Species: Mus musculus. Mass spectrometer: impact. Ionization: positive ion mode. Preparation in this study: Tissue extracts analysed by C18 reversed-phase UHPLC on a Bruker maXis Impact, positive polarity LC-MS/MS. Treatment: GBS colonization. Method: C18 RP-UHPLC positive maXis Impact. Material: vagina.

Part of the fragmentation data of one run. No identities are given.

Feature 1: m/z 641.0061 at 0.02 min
|| peak_mz || RelativeIntensity [%] ||
|| 641.0135 || 9 ||
|| 622.0266 || 7 ||
|| 603.0259 || 17 ||
|| 602.0233 || 100 ||
|| 582.0291 || 8 ||
|| 540.0127 || 5 ||
|| 538.0076 || 5 ||
|| 518.0048 || 5 ||
|| 455.9902 || 9 ||

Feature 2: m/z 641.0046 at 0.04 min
|| peak_mz || RelativeIntensity [%] ||
|| 641.0113 || 8 ||
|| 637.9734 || 5 ||
|| 622.0341 || 9 ||
|| 604.0297 || 6 ||
|| 603.0199 || 20 ||
|| 602.0227 || 100 ||
|| 562.0098 || 6 ||
|| 542.0098 || 9 ||
|| 540.0033 || 9 ||
|| 538.0092 || 6 ||
|| 518.0102 || 6 ||

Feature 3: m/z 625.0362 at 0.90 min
|| peak_mz || RelativeIntensity [%] ||
|| 623.0320 || 17 ||
|| 622.0289 || 100 ||
|| 558.0162 || 4 ||
|| 541.0079 || 1 ||
|| 540.0057 || 10 ||
|| 477.9883 || 4 ||
|| 475.9933 || 2 ||
|| 455.9863 || 2 ||
|| 415.9716 || 2 ||
|| 413.9765 || 1 ||
|| 393.9692 || 2 ||

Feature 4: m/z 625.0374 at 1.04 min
|| peak_mz || RelativeIntensity [%] ||
|| 623.0322 || 17 ||
|| 622.0292 || 100 ||
|| 558.0164 || 3 ||
|| 541.0091 || 1 ||
|| 540.0057 || 10 ||
|| 477.9891 || 3 ||
|| 475.9937 || 2 ||
|| 455.9865 || 2 ||
|| 415.9705 || 1 ||
|| 413.9757 || 1 ||
|| 393.9695 || 2 ||

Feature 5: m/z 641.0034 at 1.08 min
|| peak_mz || RelativeIntensity [%] ||
|| 637.9822 || 6 ||
|| 603.0236 || 11 ||
|| 602.0233 || 100 ||
|| 601.9578 || 6 ||
|| 582.0181 || 10 ||
|| 562.0056 || 5 ||
|| 542.0054 || 6 ||

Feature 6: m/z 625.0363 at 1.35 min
|| peak_mz || RelativeIntensity [%] ||
|| 623.0317 || 17 ||
|| 622.0293 || 100 ||
|| 558.0159 || 4 ||
|| 541.0059 || 1 ||
|| 540.0052 || 10 ||
|| 477.9884 || 4 ||
|| 475.9936 || 2 ||
|| 455.9868 || 2 ||
|| 415.9721 || 2 ||
|| 413.9761 || 1 ||
|| 393.9695 || 2 ||

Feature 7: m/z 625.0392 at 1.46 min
|| peak_mz || RelativeIntensity [%] ||
|| 623.0314 || 17 ||
|| 622.0290 || 100 ||
|| 558.0168 || 4 ||
|| 541.0089 || 1 ||
|| 540.0057 || 10 ||
|| 477.9883 || 4 ||
|| 475.9933 || 2 ||
|| 455.9869 || 2 ||
|| 415.9718 || 1 ||
|| 413.9751 || 2 ||
|| 393.9691 || 2 ||
|| 331.9531 || 1 ||

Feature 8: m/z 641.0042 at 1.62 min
|| peak_mz || RelativeIntensity [%] ||
|| 637.9780 || 6 ||
|| 622.0296 || 10 ||
|| 603.0229 || 15 ||
|| 602.0239 || 100 ||
|| 582.0190 || 10 ||
|| 540.0055 || 10 ||
|| 538.0088 || 6 ||
|| 518.0101 || 8 ||
|| 455.9861 || 6 ||

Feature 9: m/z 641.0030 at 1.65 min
|| peak_mz || RelativeIntensity [%] ||
|| 641.0018 || 10 ||
|| 637.9689 || 5 ||
|| 603.0230 || 21 ||
|| 602.0231 || 100 ||
|| 601.9726 || 13 ||
|| 582.0151 || 11 ||
|| 538.0278 || 4 ||
|| 518.0132 || 6 ||

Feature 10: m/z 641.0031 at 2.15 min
|| peak_mz || RelativeIntensity [%] ||
|| 637.9558 || 6 ||
|| 603.0220 || 14 ||
|| 602.0227 || 100 ||
|| 601.9128 || 5 ||
|| 582.0203 || 9 ||
|| 540.0049 || 7 ||
|| 318.9979 || 5 ||

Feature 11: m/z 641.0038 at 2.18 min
|| peak_mz || RelativeIntensity [%] ||
|| 640.9974 || 6 ||
|| 637.9720 || 7 ||
|| 622.0247 || 9 ||
|| 603.0247 || 15 ||
|| 602.0204 || 100 ||
|| 582.0162 || 8 ||
|| 540.0068 || 7 ||
|| 517.9974 || 5 ||
|| 455.9900 || 6 ||
|| 58.9654 || 5 ||

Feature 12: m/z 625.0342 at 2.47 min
|| peak_mz || RelativeIntensity [%] ||
|| 623.0325 || 17 ||
|| 622.0294 || 100 ||
|| 558.0166 || 3 ||
|| 541.0094 || 1 ||
|| 540.0057 || 10 ||
|| 477.9886 || 4 ||
|| 475.9929 || 2 ||
|| 455.9870 || 2 ||
|| 415.9714 || 1 ||
|| 413.9761 || 1 ||
|| 393.9687 || 2 ||
|| 331.9530 || 1 ||

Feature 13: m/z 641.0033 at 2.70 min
|| peak_mz || RelativeIntensity [%] ||
|| 640.9958 || 7 ||
|| 637.9757 || 5 ||
|| 622.0287 || 9 ||
|| 603.0308 || 16 ||
|| 602.0239 || 100 ||
|| 582.0187 || 11 ||
|| 562.0289 || 5 ||
|| 540.0060 || 12 ||
|| 517.9952 || 8 ||
|| 393.9666 || 5 ||

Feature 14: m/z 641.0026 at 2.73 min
|| peak_mz || RelativeIntensity [%] ||
|| 641.0014 || 8 ||
|| 637.9737 || 5 ||
|| 622.0298 || 5 ||
|| 604.0222 || 4 ||
|| 603.0247 || 12 ||
|| 602.0215 || 100 ||
|| 601.9182 || 5 ||
|| 582.0152 || 7 ||
|| 542.0009 || 4 ||
|| 540.0065 || 7 ||
|| 518.0075 || 10 ||
|| 455.9864 || 4 ||

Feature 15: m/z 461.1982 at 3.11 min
|| peak_mz || RelativeIntensity [%] ||
|| 461.1989 || 100 ||
|| 459.1851 || 10 ||

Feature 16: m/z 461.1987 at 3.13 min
|| peak_mz || RelativeIntensity [%] ||
|| 461.1978 || 100 ||
|| 459.1823 || 70 ||

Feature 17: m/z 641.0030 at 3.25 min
|| peak_mz || RelativeIntensity [%] ||
|| 640.9980 || 8 ||
|| 622.0294 || 5 ||
|| 603.0289 || 13 ||
|| 602.0215 || 100 ||
|| 582.0170 || 8 ||
|| 562.0155 || 7 ||
|| 542.0040 || 5 ||
|| 539.9940 || 6 ||
|| 538.0052 || 5 ||
|| 517.9988 || 7 ||

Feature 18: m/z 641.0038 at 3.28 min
|| peak_mz || RelativeIntensity [%] ||
|| 622.0322 || 6 ||
|| 617.9720 || 6 ||
|| 603.0181 || 13 ||
|| 602.0229 || 100 ||
|| 601.9427 || 8 ||
|| 582.0153 || 6 ||
|| 539.9984 || 9 ||
|| 538.0229 || 5 ||
|| 518.0009 || 5 ||
|| 393.9758 || 6 ||

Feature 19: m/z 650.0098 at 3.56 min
|| peak_mz || RelativeIntensity [%] ||
|| 622.0357 || 100 ||
|| 475.2190 || 63 ||

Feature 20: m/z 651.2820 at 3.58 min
|| peak_mz || RelativeIntensity [%] ||
|| 651.2831 || 100 ||
|| 649.2648 || 23 ||
|| 649.2201 || 5 ||
|| 622.0329 || 10 ||
|| 602.0257 || 6 ||

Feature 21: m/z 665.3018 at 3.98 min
|| peak_mz || RelativeIntensity [%] ||
|| 665.2986 || 100 ||
|| 663.3655 || 2 ||
|| 623.0375 || 4 ||
|| 622.0312 || 29 ||
|| 621.9425 || 2 ||
|| 475.2103 || 3 ||
|| 86.0975 || 2 ||

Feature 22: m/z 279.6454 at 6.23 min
|| peak_mz || RelativeIntensity [%] ||
|| 240.0997 || 8 ||
|| 228.9756 || 21 ||
|| 216.9775 || 28 ||
|| 210.9665 || 14 ||
|| 198.9655 || 21 ||
|| 190.9618 || 17 ||
|| 184.0725 || 100 ||
|| 180.9573 || 15 ||
|| 172.9520 || 12 ||
|| 154.9413 || 24 ||
|| 149.0114 || 19 ||
|| 136.9301 || 24 ||
|| 131.0007 || 25 ||
|| 124.9988 || 19 ||
|| 118.9204 || 11 ||
|| 112.9908 || 23 ||
|| 104.1073 || 40 ||
|| 86.0993 || 13 ||

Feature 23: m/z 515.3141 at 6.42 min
|| peak_mz || RelativeIntensity [%] ||
|| 515.3132 || 4 ||
|| 486.2769 || 2 ||
|| 485.7782 || 3 ||
|| 479.3341 || 3 ||
|| 478.3300 || 9 ||
|| 478.2629 || 2 ||
|| 460.2518 || 14 ||
|| 459.2476 || 100 ||
|| 415.2235 || 3 ||
|| 314.2766 || 4 ||
|| 313.2727 || 22 ||
|| 240.0957 || 2 ||
|| 216.9769 || 2 ||
|| 184.0717 || 4 ||
|| 146.9813 || 17 ||
|| 105.1107 || 2 ||
|| 104.1071 || 48 ||
|| 86.0975 || 6 ||

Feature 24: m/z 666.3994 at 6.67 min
|| peak_mz || RelativeIntensity [%] ||
|| 666.3971 || 7 ||
|| 664.4117 || 3 ||
|| 623.0276 || 3 ||
|| 622.0276 || 20 ||
|| 618.3715 || 4 ||
|| 185.0754 || 6 ||
|| 184.0726 || 100 ||

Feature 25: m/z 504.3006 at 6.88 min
|| peak_mz || RelativeIntensity [%] ||
|| 504.2992 || 20 ||
|| 478.3381 || 5 ||
|| 461.2632 || 18 ||
|| 459.2530 || 12 ||
|| 381.3098 || 5 ||
|| 380.3110 || 6 ||
|| 342.3087 || 14 ||
|| 341.3053 || 45 ||
|| 339.2911 || 8 ||
|| 284.2668 || 17 ||
|| 283.2622 || 100 ||
|| 195.0044 || 6 ||
|| 184.0701 || 7 ||
|| 164.0061 || 11 ||
|| 145.9999 || 5 ||
|| 120.9656 || 18 ||
|| 102.0907 || 8 ||
|| 72.0454 || 5 ||

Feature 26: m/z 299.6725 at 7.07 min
|| peak_mz || RelativeIntensity [%] ||
|| 244.0240 || 15 ||
|| 228.9798 || 16 ||
|| 216.9783 || 40 ||
|| 210.9673 || 23 ||
|| 198.9678 || 33 ||
|| 190.9636 || 32 ||
|| 184.0713 || 100 ||
|| 180.9571 || 27 ||
|| 172.9528 || 45 ||
|| 167.0233 || 15 ||
|| 154.9409 || 15 ||
|| 149.0094 || 19 ||
|| 136.9323 || 25 ||
|| 131.0012 || 25 ||
|| 124.9993 || 20 ||
|| 118.9205 || 14 ||
|| 112.9900 || 19 ||
|| 104.1059 || 59 ||

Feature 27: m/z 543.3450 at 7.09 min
|| peak_mz || RelativeIntensity [%] ||
|| 524.3682 || 2 ||
|| 507.3597 || 2 ||
|| 506.3569 || 3 ||
|| 495.2385 || 3 ||
|| 488.2842 || 18 ||
|| 488.1902 || 2 ||
|| 487.2795 || 100 ||
|| 487.1955 || 2 ||
|| 487.1621 || 2 ||
|| 477.2260 || 5 ||
|| 461.2623 || 4 ||
|| 443.2562 || 3 ||
|| 342.3083 || 3 ||
|| 341.3031 || 24 ||
|| 184.0693 || 4 ||
|| 146.9824 || 18 ||
|| 104.1071 || 43 ||
|| 86.0951 || 5 ||

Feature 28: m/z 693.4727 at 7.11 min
|| peak_mz || RelativeIntensity [%] ||
|| 693.4780 || 70 ||
|| 691.5456 || 1 ||
|| 513.3553 || 4 ||
|| 341.2993 || 2 ||
|| 311.2941 || 9 ||
|| 185.0776 || 6 ||
|| 184.0726 || 100 ||
|| 124.9981 || 2 ||
|| 104.1070 || 2 ||
|| 86.0972 || 2 ||

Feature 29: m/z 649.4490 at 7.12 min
|| peak_mz || RelativeIntensity [%] ||
|| 649.4489 || 100 ||
|| 647.6932 || 1 ||
|| 647.4121 || 4 ||
|| 647.2006 || 2 ||
|| 646.4058 || 7 ||
|| 561.2779 || 1 ||
|| 509.3821 || 2 ||
|| 464.3040 || 1 ||
|| 463.3121 || 1 ||
|| 341.3067 || 1 ||
|| 186.0788 || 2 ||
|| 185.0748 || 7 ||
|| 184.0724 || 89 ||

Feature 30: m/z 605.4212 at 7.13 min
|| peak_mz || RelativeIntensity [%] ||
|| 605.4237 || 100 ||
|| 561.2850 || 1 ||
|| 477.2265 || 1 ||
|| 463.3005 || 2 ||
|| 342.3041 || 3 ||
|| 341.3075 || 3 ||
|| 185.0740 || 1 ||
|| 184.0731 || 25 ||
|| 155.0079 || 1 ||

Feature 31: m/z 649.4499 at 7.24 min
|| peak_mz || RelativeIntensity [%] ||
|| 649.4498 || 100 ||
|| 647.1952 || 2 ||
|| 646.4060 || 1 ||
|| 511.3594 || 1 ||
|| 341.3101 || 1 ||
|| 185.0755 || 2 ||
|| 184.0727 || 71 ||
|| 124.9988 || 2 ||
|| 86.0981 || 2 ||

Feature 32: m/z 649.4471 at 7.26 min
|| peak_mz || RelativeIntensity [%] ||
|| 649.4492 || 44 ||
|| 647.7018 || 3 ||
|| 647.2018 || 3 ||
|| 185.0755 || 5 ||
|| 184.0724 || 100 ||
|| 86.0968 || 4 ||

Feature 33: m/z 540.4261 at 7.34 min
|| peak_mz || RelativeIntensity [%] ||
|| 540.4263 || 17 ||
|| 538.3860 || 25 ||
|| 355.3219 || 12 ||
|| 341.3276 || 7 ||
|| 340.3205 || 59 ||
|| 283.2589 || 19 ||
|| 258.1055 || 6 ||
|| 185.0770 || 7 ||
|| 184.0723 || 100 ||
|| 125.0014 || 7 ||
|| 123.1151 || 10 ||
|| 104.1056 || 28 ||
|| 102.0911 || 5 ||
|| 86.0952 || 8 ||

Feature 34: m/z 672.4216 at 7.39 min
|| peak_mz || RelativeIntensity [%] ||
|| 672.4249 || 54 ||
|| 615.3515 || 6 ||
|| 614.3503 || 28 ||
|| 613.3452 || 65 ||
|| 491.3598 || 6 ||
|| 490.3554 || 30 ||
|| 489.3560 || 100 ||
|| 489.2728 || 4 ||
|| 467.3733 || 10 ||
|| 441.2387 || 3 ||
|| 394.1999 || 4 ||
|| 185.0765 || 9 ||
|| 184.0726 || 69 ||
|| 146.9812 || 24 ||
|| 109.0992 || 4 ||
|| 86.0976 || 6 ||

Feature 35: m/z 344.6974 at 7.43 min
|| peak_mz || RelativeIntensity [%] ||
|| 248.0876 || 7 ||
|| 247.0836 || 100 ||
|| 229.0739 || 38 ||
|| 217.0745 || 9 ||
|| 211.0677 || 9 ||
|| 184.0710 || 15 ||
|| 181.0287 || 6 ||
|| 163.0138 || 12 ||
|| 124.9988 || 12 ||
|| 86.0975 || 12 ||

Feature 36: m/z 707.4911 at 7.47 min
|| peak_mz || RelativeIntensity [%] ||
|| 707.4925 || 100 ||
|| 704.4614 || 1 ||
|| 528.4466 || 2 ||
|| 461.3241 || 1 ||
|| 341.3092 || 2 ||
|| 311.3009 || 1 ||
|| 186.0763 || 2 ||
|| 185.0735 || 3 ||
|| 184.0726 || 48 ||

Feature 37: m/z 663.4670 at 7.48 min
|| peak_mz || RelativeIntensity [%] ||
|| 663.4659 || 100 ||
|| 622.0289 || 1 ||
|| 185.0750 || 1 ||
|| 184.0723 || 21 ||
|| 124.9977 || 1 ||

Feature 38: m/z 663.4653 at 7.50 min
|| peak_mz || RelativeIntensity [%] ||
|| 663.4654 || 100 ||
|| 622.0342 || 1 ||
|| 185.0758 || 1 ||
|| 184.0721 || 18 ||

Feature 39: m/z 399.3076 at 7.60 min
|| peak_mz || RelativeIntensity [%] ||
|| 399.3082 || 100 ||
|| 312.2989 || 4 ||
|| 311.2928 || 16 ||
|| 217.1034 || 1 ||
|| 184.0742 || 1 ||
|| 175.0163 || 1 ||
|| 133.9726 || 1 ||
|| 116.9731 || 1 ||
|| 115.9638 || 2 ||

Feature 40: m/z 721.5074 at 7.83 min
|| peak_mz || RelativeIntensity [%] ||
|| 721.5080 || 100 ||
|| 718.4675 || 5 ||
|| 185.0779 || 4 ||
|| 184.0724 || 98 ||

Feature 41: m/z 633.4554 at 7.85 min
|| peak_mz || RelativeIntensity [%] ||
|| 633.4546 || 100 ||
|| 226.9491 || 2 ||
|| 184.0721 || 4 ||

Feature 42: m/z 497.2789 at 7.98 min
|| peak_mz || RelativeIntensity [%] ||
|| 497.2789 || 100 ||
|| 442.2215 || 5 ||
|| 441.2149 || 18 ||
|| 385.1548 || 3 ||
|| 337.2074 || 3 ||
|| 184.0732 || 8 ||
|| 158.9632 || 3 ||
|| 140.0692 || 3 ||
|| 133.0890 || 3 ||

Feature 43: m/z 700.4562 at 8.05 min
|| peak_mz || RelativeIntensity [%] ||
|| 700.4563 || 64 ||
|| 698.6625 || 7 ||
|| 697.6559 || 26 ||
|| 642.3821 || 20 ||
|| 641.3806 || 62 ||
|| 519.3886 || 7 ||
|| 518.3892 || 35 ||
|| 517.3867 || 100 ||
|| 495.4044 || 8 ||
|| 313.3008 || 8 ||
|| 312.2962 || 67 ||
|| 311.2933 || 74 ||
|| 226.9544 || 5 ||
|| 208.0003 || 5 ||
|| 184.0722 || 58 ||
|| 146.9805 || 21 ||
|| 86.0974 || 6 ||

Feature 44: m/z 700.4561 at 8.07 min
|| peak_mz || RelativeIntensity [%] ||
|| 700.4622 || 73 ||
|| 698.6551 || 7 ||
|| 697.6518 || 38 ||
|| 697.4339 || 6 ||
|| 696.6445 || 8 ||
|| 642.3835 || 28 ||
|| 641.3800 || 75 ||
|| 519.3857 || 10 ||
|| 518.3891 || 40 ||
|| 517.3865 || 86 ||
|| 495.4064 || 13 ||
|| 313.3018 || 13 ||
|| 312.2966 || 81 ||
|| 311.2937 || 100 ||
|| 226.9481 || 9 ||
|| 184.0724 || 83 ||
|| 146.9803 || 27 ||
|| 86.0984 || 8 ||

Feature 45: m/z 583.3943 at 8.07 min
|| peak_mz || RelativeIntensity [%] ||
|| 583.3937 || 100 ||
|| 519.2595 || 3 ||
|| 184.0733 || 5 ||

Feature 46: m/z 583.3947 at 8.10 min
|| peak_mz || RelativeIntensity [%] ||
|| 583.3948 || 100 ||
|| 519.2675 || 3 ||
|| 483.3638 || 3 ||
|| 395.3579 || 3 ||
|| 184.0735 || 4 ||
|| 175.1349 || 3 ||
|| 158.9646 || 3 ||

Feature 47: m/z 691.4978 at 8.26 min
|| peak_mz || RelativeIntensity [%] ||
|| 691.4963 || 100 ||
|| 311.2946 || 43 ||
|| 280.1880 || 5 ||
|| 184.0721 || 38 ||
|| 158.9631 || 2 ||

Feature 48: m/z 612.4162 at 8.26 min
|| peak_mz || RelativeIntensity [%] ||
|| 612.4153 || 100 ||
|| 184.0716 || 11 ||

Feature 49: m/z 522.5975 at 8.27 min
|| peak_mz || RelativeIntensity [%] ||
|| 522.5989 || 100 ||
|| 520.2679 || 19 ||
|| 519.2648 || 24 ||
|| 363.1697 || 10 ||
|| 252.8737 || 8 ||
|| 184.8889 || 8 ||
|| 184.0706 || 7 ||

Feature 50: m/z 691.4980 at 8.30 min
|| peak_mz || RelativeIntensity [%] ||
|| 691.4966 || 100 ||
|| 689.4802 || 3 ||
|| 688.4786 || 6 ||
|| 312.2966 || 2 ||
|| 311.2948 || 56 ||
|| 280.1870 || 3 ||
|| 185.0750 || 3 ||
|| 184.0721 || 21 ||

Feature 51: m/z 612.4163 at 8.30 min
|| peak_mz || RelativeIntensity [%] ||
|| 612.4157 || 100 ||
|| 184.0732 || 8 ||

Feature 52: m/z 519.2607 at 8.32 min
|| peak_mz || RelativeIntensity [%] ||
|| 519.2627 || 100 ||
|| 517.3849 || 2 ||
|| 517.2735 || 2 ||
|| 516.3941 || 5 ||
|| 413.1328 || 2 ||
|| 363.1733 || 2 ||
|| 307.1050 || 2 ||

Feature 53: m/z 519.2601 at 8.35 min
|| peak_mz || RelativeIntensity [%] ||
|| 519.2625 || 100 ||
|| 517.3989 || 8 ||
|| 516.3950 || 18 ||
|| 363.1744 || 3 ||
|| 299.0595 || 3 ||
|| 184.8873 || 2 ||
|| 184.0721 || 2 ||

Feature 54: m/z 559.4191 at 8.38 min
|| peak_mz || RelativeIntensity [%] ||
|| 559.4178 || 100 ||
|| 557.6946 || 6 ||
|| 557.3641 || 16 ||
|| 357.0645 || 4 ||
|| 184.8877 || 5 ||

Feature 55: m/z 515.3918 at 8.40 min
|| peak_mz || RelativeIntensity [%] ||
|| 515.3892 || 100 ||
|| 184.8840 || 4 ||
|| 184.0735 || 5 ||
|| 158.9629 || 3 ||

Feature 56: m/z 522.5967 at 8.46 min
|| peak_mz || RelativeIntensity [%] ||
|| 522.5981 || 100 ||
|| 520.2682 || 11 ||
|| 519.2621 || 8 ||
|| 363.1721 || 3 ||
|| 307.1099 || 3 ||
|| 184.8884 || 3 ||
|| 184.0730 || 7 ||

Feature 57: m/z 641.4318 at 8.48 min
|| peak_mz || RelativeIntensity [%] ||
|| 641.4313 || 100 ||
|| 639.3921 || 8 ||
|| 556.3639 || 3 ||
|| 354.3385 || 5 ||
|| 311.2944 || 3 ||
|| 184.0712 || 9 ||
|| 158.9624 || 2 ||
|| 117.0895 || 3 ||

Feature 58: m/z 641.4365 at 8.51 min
|| peak_mz || RelativeIntensity [%] ||
|| 641.4345 || 100 ||
|| 639.3955 || 4 ||
|| 621.0743 || 2 ||
|| 447.2896 || 2 ||
|| 311.2934 || 2 ||
|| 184.0696 || 7 ||

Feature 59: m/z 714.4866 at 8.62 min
|| peak_mz || RelativeIntensity [%] ||
|| 714.4880 || 100 ||
|| 711.6808 || 8 ||
|| 312.2963 || 9 ||
|| 311.2946 || 10 ||
|| 281.1955 || 7 ||
|| 280.1907 || 21 ||
|| 226.9471 || 11 ||
|| 184.0728 || 44 ||
|| 158.9623 || 7 ||

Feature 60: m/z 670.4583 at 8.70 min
|| peak_mz || RelativeIntensity [%] ||
|| 670.4594 || 100 ||
|| 623.0339 || 3 ||
|| 622.0298 || 6 ||
|| 312.3013 || 4 ||
|| 311.2897 || 2 ||
|| 226.9490 || 3 ||
|| 184.0727 || 6 ||
|| 117.0930 || 3 ||
